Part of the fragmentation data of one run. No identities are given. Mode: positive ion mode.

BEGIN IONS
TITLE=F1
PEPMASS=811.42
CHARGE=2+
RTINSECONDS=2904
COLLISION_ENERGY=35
666.10 12
680.07 49
680.96 8
722.36 5
723.06 10
736.63 100
737.46 13
788.13 17
788.91 4
793.30 6
1065.46 6
1066.50 5
1164.46 15
1165.52 12
1166.53 4
1221.52 6
1222.52 6
END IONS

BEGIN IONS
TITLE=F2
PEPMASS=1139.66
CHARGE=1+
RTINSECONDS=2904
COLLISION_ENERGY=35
1010.54 5
1081.55 100
1121.57 40
END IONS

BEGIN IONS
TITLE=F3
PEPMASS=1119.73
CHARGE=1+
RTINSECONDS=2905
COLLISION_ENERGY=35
377.29 39
519.06 36
751.20 23
799.72 23
819.83 18
888.40 16
914.58 21
916.63 18
931.61 22
936.59 18
949.02 20
963.01 45
966.79 19
980.90 21
985.56 21
1008.88 22
1034.06 35
1034.89 24
1075.72 23
1086.61 34
1089.27 16
1091.66 100
END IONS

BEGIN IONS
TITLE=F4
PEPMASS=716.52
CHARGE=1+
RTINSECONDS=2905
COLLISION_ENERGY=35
575.39 100
END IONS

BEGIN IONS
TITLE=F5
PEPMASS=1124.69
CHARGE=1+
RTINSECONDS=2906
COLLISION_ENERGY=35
995.50 8
1038.51 5
1065.82 10
1066.61 100
1106.60 28
END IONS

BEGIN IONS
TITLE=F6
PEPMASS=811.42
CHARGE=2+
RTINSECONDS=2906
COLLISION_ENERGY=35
666.15 9
666.94 5
680.21 41
681.01 12
722.67 7
736.90 100
788.36 12
789.08 8
794.06 7
1066.50 5
1164.59 8
1165.54 15
1166.57 4
1222.64 7
END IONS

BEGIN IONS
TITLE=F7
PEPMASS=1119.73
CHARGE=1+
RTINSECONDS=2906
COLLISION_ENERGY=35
485.12 38
492.51 36
556.15 41
602.34 39
620.55 21
729.10 66
828.62 22
847.84 30
910.48 23
944.01 27
962.57 92
1013.89 37
1062.80 42
1067.46 53
1075.89 60
1076.78 45
1086.66 54
1089.64 22
1090.90 25
1091.83 100
1092.46 86
1101.73 35
END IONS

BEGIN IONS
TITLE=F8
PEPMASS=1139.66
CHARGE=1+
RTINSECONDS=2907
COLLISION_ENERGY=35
1010.50 4
1053.53 4
1081.58 100
1121.62 37
END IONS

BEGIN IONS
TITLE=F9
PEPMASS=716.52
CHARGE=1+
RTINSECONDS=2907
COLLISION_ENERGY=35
575.37 100
END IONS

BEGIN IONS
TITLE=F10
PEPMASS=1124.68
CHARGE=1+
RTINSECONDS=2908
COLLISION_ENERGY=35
995.68 8
1038.57 4
1065.76 32
1066.62 100
1096.61 5
1105.89 7
1106.64 26
END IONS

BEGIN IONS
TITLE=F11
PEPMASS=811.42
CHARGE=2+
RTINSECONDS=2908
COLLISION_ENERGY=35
666.39 15
680.40 68
723.03 17
727.86 5
736.76 100
737.46 27
788.49 20
793.78 12
995.51 5
1066.45 8
1164.50 8
1165.47 21
1166.57 5
1222.48 8
END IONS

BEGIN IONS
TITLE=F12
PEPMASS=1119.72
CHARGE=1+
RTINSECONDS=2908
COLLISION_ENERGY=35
410.36 11
592.65 23
602.55 21
603.22 47
617.42 39
732.66 11
764.20 13
783.62 25
799.46 12
865.55 12
874.51 15
928.37 12
942.59 20
962.53 30
1008.62 100
1010.85 13
1014.95 29
1057.26 16
1075.92 28
1089.81 11
1091.65 38
1101.62 51
END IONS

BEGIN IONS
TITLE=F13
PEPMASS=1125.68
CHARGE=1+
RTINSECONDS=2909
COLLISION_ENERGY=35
996.70 7
1066.80 15
1067.58 100
1107.57 28
END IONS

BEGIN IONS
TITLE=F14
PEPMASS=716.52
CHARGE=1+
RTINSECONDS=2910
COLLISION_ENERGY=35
575.43 100
END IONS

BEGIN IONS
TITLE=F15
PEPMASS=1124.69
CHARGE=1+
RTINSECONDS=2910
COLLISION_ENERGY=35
995.58 5
1066.53 100
1106.61 24
END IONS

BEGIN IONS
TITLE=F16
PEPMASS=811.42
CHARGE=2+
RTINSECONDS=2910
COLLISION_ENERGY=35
666.22 13
680.35 54
722.69 13
728.06 4
736.90 100
788.48 21
793.47 9
1066.51 5
1164.65 7
1165.55 14
1166.54 4
1222.52 7
END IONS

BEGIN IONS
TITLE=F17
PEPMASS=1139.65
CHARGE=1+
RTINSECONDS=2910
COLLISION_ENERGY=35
1010.55 4
1081.54 100
1121.58 41
END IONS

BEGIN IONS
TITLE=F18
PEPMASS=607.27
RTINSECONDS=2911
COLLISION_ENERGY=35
363.22 8
395.20 100
396.30 5
END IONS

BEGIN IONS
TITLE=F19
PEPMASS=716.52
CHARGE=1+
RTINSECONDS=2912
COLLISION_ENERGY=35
575.41 100
END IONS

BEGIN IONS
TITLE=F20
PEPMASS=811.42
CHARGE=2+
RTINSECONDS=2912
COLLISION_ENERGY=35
666.38 18
680.34 73
681.44 4
722.97 19
728.20 7
736.73 100
737.54 36
788.44 24
793.19 7
793.98 7
1066.48 6
1164.49 10
1165.49 22
1166.51 7
1222.59 9
END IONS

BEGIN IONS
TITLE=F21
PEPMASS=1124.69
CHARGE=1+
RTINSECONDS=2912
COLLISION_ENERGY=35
995.67 6
1038.53 4
1066.51 100
1106.64 24
END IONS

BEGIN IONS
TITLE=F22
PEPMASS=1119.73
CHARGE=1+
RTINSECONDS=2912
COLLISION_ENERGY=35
523.51 12
602.88 10
681.29 15
722.27 12
733.27 8
736.40 9
764.01 16
773.47 11
796.13 20
801.62 13
819.46 12
878.19 11
960.63 13
962.95 39
1008.65 25
1009.51 10
1027.55 11
1045.24 12
1075.63 61
1088.56 16
1091.57 100
1092.66 10
END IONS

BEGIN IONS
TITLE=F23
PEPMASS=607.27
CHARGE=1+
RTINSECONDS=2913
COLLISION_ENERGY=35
363.24 9
395.19 100
396.28 8
END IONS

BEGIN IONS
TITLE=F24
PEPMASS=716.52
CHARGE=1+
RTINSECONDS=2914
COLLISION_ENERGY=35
575.38 100
END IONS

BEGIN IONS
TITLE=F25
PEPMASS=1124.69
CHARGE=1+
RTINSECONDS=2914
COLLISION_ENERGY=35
995.65 4
1066.56 100
1106.63 26
END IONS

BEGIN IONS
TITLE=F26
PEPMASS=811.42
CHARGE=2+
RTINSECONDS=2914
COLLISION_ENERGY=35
666.16 14
680.30 43
680.94 16
722.80 17
728.13 7
736.78 100
737.66 21
788.51 22
793.70 11
802.05 4
995.44 5
1066.51 7
1164.62 7
1165.49 20
1166.43 7
1222.56 6
END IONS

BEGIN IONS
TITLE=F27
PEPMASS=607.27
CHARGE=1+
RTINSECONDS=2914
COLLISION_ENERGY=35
363.22 8
395.20 100
396.17 9
END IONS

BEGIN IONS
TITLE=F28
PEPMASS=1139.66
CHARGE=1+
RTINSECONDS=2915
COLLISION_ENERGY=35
1010.46 4
1081.55 100
1121.57 39
END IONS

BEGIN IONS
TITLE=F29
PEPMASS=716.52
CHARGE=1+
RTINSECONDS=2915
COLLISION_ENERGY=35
575.39 100
END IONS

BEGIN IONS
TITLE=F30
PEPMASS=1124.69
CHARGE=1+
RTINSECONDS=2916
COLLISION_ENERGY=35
995.70 7
1038.59 4
1065.75 47
1066.63 100
1105.78 9
1106.65 26
END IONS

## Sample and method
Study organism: Spinacia oleracea
MS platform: LTQ-FT (Thermo Fisher Scientific)
Run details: tissue: leaf; cultivar: Nihon; organism: Spinacia oleracea
Dataset: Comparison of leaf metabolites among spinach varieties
